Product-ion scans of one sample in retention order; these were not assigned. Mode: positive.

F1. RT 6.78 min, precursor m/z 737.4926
Product m/z | rel. int.
735.487 | 100
737.494 | 11

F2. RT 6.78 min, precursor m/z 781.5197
Product m/z | rel. int.
779.513 | 100
781.519 | 10

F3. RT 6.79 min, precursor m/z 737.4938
Product m/z | rel. int.
735.487 | 100
737.494 | 11

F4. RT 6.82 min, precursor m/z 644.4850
Product m/z | rel. int.
89.060 | 4
133.086 | 4
255.233 | 100
256.236 | 18
625.453 | 11
626.456 | 4
642.479 | 35
644.486 | 3

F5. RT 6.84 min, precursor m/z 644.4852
Product m/z | rel. int.
89.060 | 5
133.086 | 5
255.232 | 100
256.236 | 18
625.452 | 11
626.456 | 3
642.479 | 37
644.483 | 3

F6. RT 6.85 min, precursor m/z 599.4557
Product m/z | rel. int.
89.060 | 4
133.086 | 4
255.233 | 100
256.236 | 18
581.426 | 18
582.429 | 6
599.456 | 14

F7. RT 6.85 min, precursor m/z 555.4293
Product m/z | rel. int.
133.087 | 3
255.232 | 100
256.236 | 19
537.400 | 14
538.406 | 4
555.428 | 7

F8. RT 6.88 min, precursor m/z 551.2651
Product m/z | rel. int.
255.232 | 100
256.236 | 9
509.252 | 3
537.401 | 12
551.267 | 36

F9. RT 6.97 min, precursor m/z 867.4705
Product m/z | rel. int.
133.101 | 4
135.118 | 6
159.119 | 5
181.101 | 5
211.137 | 5
227.203 | 13
229.145 | 9
507.356 | 7
565.394 | 4
567.365 | 15
568.378 | 5
625.405 | 5
627.385 | 16
628.397 | 6
685.451 | 5
687.400 | 9
746.421 | 5
747.432 | 17
748.433 | 5
805.461 | 4
807.441 | 20
808.446 | 7
863.474 | 7
863.532 | 11
864.012 | 5
864.499 | 9
865.497 | 30
867.472 | 100

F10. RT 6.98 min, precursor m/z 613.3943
Product m/z | rel. int.
79.055 | 2
87.064 | 2
89.061 | 2
133.086 | 2
146.098 | 2
163.149 | 2
171.143 | 2
187.154 | 2
199.132 | 6
200.128 | 2
215.126 | 3
222.272 | 2
228.203 | 2
254.143 | 1
315.711 | 2
366.275 | 1
415.237 | 2
419.263 | 2
425.284 | 2
433.335 | 3
459.204 | 2
475.251 | 6
490.314 | 3
549.331 | 2
550.348 | 4
610.368 | 14
611.356 | 6
613.392 | 100

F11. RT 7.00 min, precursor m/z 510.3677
Product m/z | rel. int.
123.116 | 4
135.116 | 7
142.027 | 100
147.118 | 10
149.132 | 4
161.132 | 9
189.169 | 4
369.352 | 52
370.352 | 9
510.371 | 4

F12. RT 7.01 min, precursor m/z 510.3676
Product m/z | rel. int.
95.085 | 4
121.101 | 5
123.117 | 3
133.102 | 3
135.118 | 6
142.026 | 100
147.117 | 10
161.131 | 8
175.149 | 4
259.246 | 4
369.351 | 44
370.357 | 18
507.297 | 4
510.374 | 3

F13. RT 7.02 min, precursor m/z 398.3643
Product m/z | rel. int.
81.072 | 6
95.085 | 12
97.101 | 4
135.118 | 4
141.067 | 4
142.123 | 5
148.116 | 5
161.096 | 4
163.151 | 8
167.127 | 7
173.133 | 7
213.109 | 6
215.143 | 7
259.202 | 5
283.242 | 5
289.214 | 4
300.172 | 7
307.265 | 7
309.281 | 100
310.275 | 16
342.224 | 6
350.336 | 4
364.315 | 4
381.329 | 4
396.358 | 10
398.361 | 78

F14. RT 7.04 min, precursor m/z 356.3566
Product m/z | rel. int.
76.025 | 5
83.084 | 8
85.064 | 6
85.104 | 4
86.062 | 5
90.054 | 8
93.072 | 4
95.085 | 8
96.016 | 5
99.043 | 4
105.004 | 3
116.054 | 4
150.140 | 6
170.154 | 4
171.122 | 4
181.158 | 6
201.175 | 6
228.182 | 4
238.142 | 4
247.235 | 4
313.201 | 7
321.065 | 5
321.321 | 11
322.309 | 4
332.308 | 9
338.343 | 100
339.352 | 17
354.291 | 4

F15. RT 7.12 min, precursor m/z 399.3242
Product m/z | rel. int.
75.036 | 8
81.069 | 12
95.082 | 5
133.099 | 8
159.118 | 6
163.106 | 6
171.118 | 5
173.096 | 6
175.109 | 10
175.148 | 7
187.114 | 6
226.129 | 6
245.230 | 9
255.213 | 5
271.214 | 12
281.278 | 5
290.224 | 5
305.007 | 7
308.255 | 5
309.279 | 100
310.307 | 6
315.247 | 5
352.362 | 7
379.312 | 5
381.313 | 8
383.224 | 6
397.286 | 6
399.325 | 57

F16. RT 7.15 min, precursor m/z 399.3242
Product m/z | rel. int.
112.118 | 5
166.084 | 6
171.112 | 6
175.148 | 8
191.177 | 5
202.033 | 8
203.178 | 9
241.203 | 12
254.141 | 6
257.186 | 5
259.243 | 6
261.187 | 6
272.239 | 7
273.174 | 5
300.913 | 7
309.281 | 100
310.281 | 12
311.282 | 9
317.267 | 5
331.042 | 11
331.080 | 5
361.144 | 5
380.261 | 4
393.969 | 6
397.174 | 5
397.289 | 21
397.341 | 5
399.327 | 38

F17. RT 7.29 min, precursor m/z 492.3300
Product m/z | rel. int.
89.061 | 9
109.103 | 5
133.087 | 7
166.093 | 8
188.101 | 3
239.237 | 6
283.264 | 100
284.266 | 27
377.214 | 4
490.386 | 4

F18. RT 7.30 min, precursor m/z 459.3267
Product m/z | rel. int.
80.055 | 6
85.104 | 4
89.060 | 25
95.085 | 3
123.115 | 5
133.084 | 27
134.088 | 4
155.102 | 5
175.099 | 6
177.110 | 7
283.264 | 100
284.267 | 28
310.309 | 5
311.314 | 3
371.239 | 3
457.351 | 7

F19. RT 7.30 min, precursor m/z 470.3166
Product m/z | rel. int.
87.045 | 5
89.060 | 11
109.097 | 4
133.085 | 6
137.133 | 3
139.146 | 3
144.077 | 3
177.113 | 5
232.133 | 4
239.239 | 6
283.263 | 100
284.267 | 22
421.196 | 3
470.321 | 9

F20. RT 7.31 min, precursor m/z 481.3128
Product m/z | rel. int.
87.046 | 3
89.060 | 16
124.085 | 4
133.085 | 30
177.110 | 16
221.139 | 5
283.263 | 100
284.269 | 18
309.184 | 4
352.211 | 3
479.326 | 7
481.307 | 63

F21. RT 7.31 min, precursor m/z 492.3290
Product m/z | rel. int.
89.058 | 8
131.086 | 4
133.086 | 6
135.120 | 3
138.138 | 5
166.088 | 8
188.099 | 6
189.171 | 5
227.239 | 3
239.245 | 7
254.141 | 4
283.189 | 4
283.264 | 100
284.269 | 25
290.172 | 4
295.029 | 6
309.192 | 4
309.275 | 4
315.304 | 4
327.206 | 5
351.243 | 4
355.280 | 5
377.216 | 4
433.288 | 7
435.237 | 3
441.281 | 3
489.301 | 4
490.438 | 3

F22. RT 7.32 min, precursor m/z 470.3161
Product m/z | rel. int.
89.059 | 7
123.118 | 4
133.085 | 4
144.075 | 3
149.133 | 4
177.113 | 6
188.105 | 3
210.117 | 4
239.234 | 4
283.264 | 100
284.268 | 12
351.204 | 4
467.296 | 3
470.322 | 4

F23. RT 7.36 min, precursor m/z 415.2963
Product m/z | rel. int.
80.057 | 13
89.059 | 58
90.064 | 13
97.100 | 20
99.116 | 9
104.052 | 16
107.085 | 9
109.102 | 15
123.116 | 7
127.101 | 9
133.081 | 13
135.091 | 7
150.058 | 13
159.116 | 9
177.113 | 7
193.148 | 10
231.172 | 10
235.240 | 12
242.110 | 8
283.176 | 10
283.262 | 100
284.265 | 12
301.273 | 8
371.229 | 12
398.307 | 16
412.766 | 8
413.294 | 15
413.335 | 9

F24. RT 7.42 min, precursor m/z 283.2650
Product m/z | rel. int.
83.087 | 3
85.025 | 2
85.100 | 3
95.085 | 2
97.108 | 2
107.073 | 3
113.071 | 3
133.086 | 2
134.102 | 2
155.113 | 2
175.141 | 1
176.052 | 1
199.166 | 2
216.111 | 2
233.112 | 2
236.881 | 2
242.286 | 2
246.232 | 2
283.263 | 100

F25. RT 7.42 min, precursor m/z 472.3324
Product m/z | rel. int.
89.061 | 15
96.089 | 6
109.102 | 8
118.093 | 8
121.099 | 12
122.098 | 8
123.118 | 8
130.059 | 9
131.071 | 9
133.086 | 24
159.093 | 16
175.117 | 8
177.113 | 8
183.141 | 10
188.071 | 9
189.087 | 6
195.135 | 6
205.092 | 20
265.228 | 8
271.245 | 7
309.277 | 47
310.279 | 11
311.276 | 12
321.653 | 8
390.987 | 6
469.315 | 100
470.273 | 8
470.330 | 27

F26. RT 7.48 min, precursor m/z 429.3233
Product m/z | rel. int.
89.061 | 10
91.056 | 8
91.077 | 7
95.085 | 6
115.052 | 7
121.100 | 6
126.105 | 6
131.047 | 5
137.132 | 5
144.095 | 7
146.096 | 5
165.092 | 16
174.093 | 8
177.096 | 11
283.262 | 100
284.266 | 11
299.273 | 9
323.257 | 7
323.311 | 7
324.338 | 6
370.225 | 8
383.290 | 6
409.336 | 6
421.794 | 5
423.172 | 6
427.310 | 15
427.352 | 11
429.323 | 81

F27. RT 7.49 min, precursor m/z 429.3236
Product m/z | rel. int.
81.031 | 7
133.085 | 5
151.065 | 6
151.151 | 11
163.148 | 8
165.087 | 12
166.089 | 7
169.120 | 9
177.116 | 8
199.133 | 8
202.113 | 9
205.125 | 7
228.183 | 7
283.263 | 100
284.260 | 6
285.267 | 9
322.306 | 14
324.399 | 9
341.303 | 6
355.281 | 12
379.186 | 10
389.311 | 8
412.272 | 6
412.363 | 5
413.313 | 6
427.302 | 18
427.364 | 22
429.325 | 58

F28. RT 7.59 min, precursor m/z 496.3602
Product m/z | rel. int.
80.055 | 23
85.100 | 24
89.059 | 67
100.121 | 9
102.067 | 10
113.132 | 24
117.089 | 46
120.079 | 9
133.087 | 100
147.093 | 14
155.097 | 32
166.091 | 19
169.194 | 9
171.143 | 14
177.115 | 55
178.115 | 13
199.128 | 30
221.137 | 9
225.257 | 11
276.169 | 10
283.260 | 16
284.273 | 10
344.744 | 9
362.720 | 16
363.105 | 9
373.254 | 9
375.283 | 11
494.548 | 14

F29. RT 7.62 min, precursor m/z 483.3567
Product m/z | rel. int.
133.086 | 11
188.100 | 4
200.169 | 3
221.141 | 7
227.196 | 4
282.709 | 3
413.319 | 5
481.350 | 100
483.361 | 6

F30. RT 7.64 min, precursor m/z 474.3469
Product m/z | rel. int.
77.943 | 4
83.081 | 4
87.045 | 4
89.059 | 5
98.983 | 5
113.055 | 4
133.080 | 6
155.097 | 5
164.105 | 3
177.086 | 3
177.111 | 8
199.778 | 4
214.004 | 3
283.264 | 13
291.315 | 3
309.279 | 100
310.285 | 13
340.210 | 5
415.249 | 3
459.372 | 9
460.376 | 3

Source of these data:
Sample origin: Homo sapiens
MS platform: maXis impact HD
Study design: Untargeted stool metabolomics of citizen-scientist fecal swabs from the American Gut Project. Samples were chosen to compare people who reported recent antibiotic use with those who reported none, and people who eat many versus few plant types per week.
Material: stool (fecal swab)
Method: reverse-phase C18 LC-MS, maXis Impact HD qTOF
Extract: 90% ethanol-water
Title: American Gut Phase 1 - Metabolomics
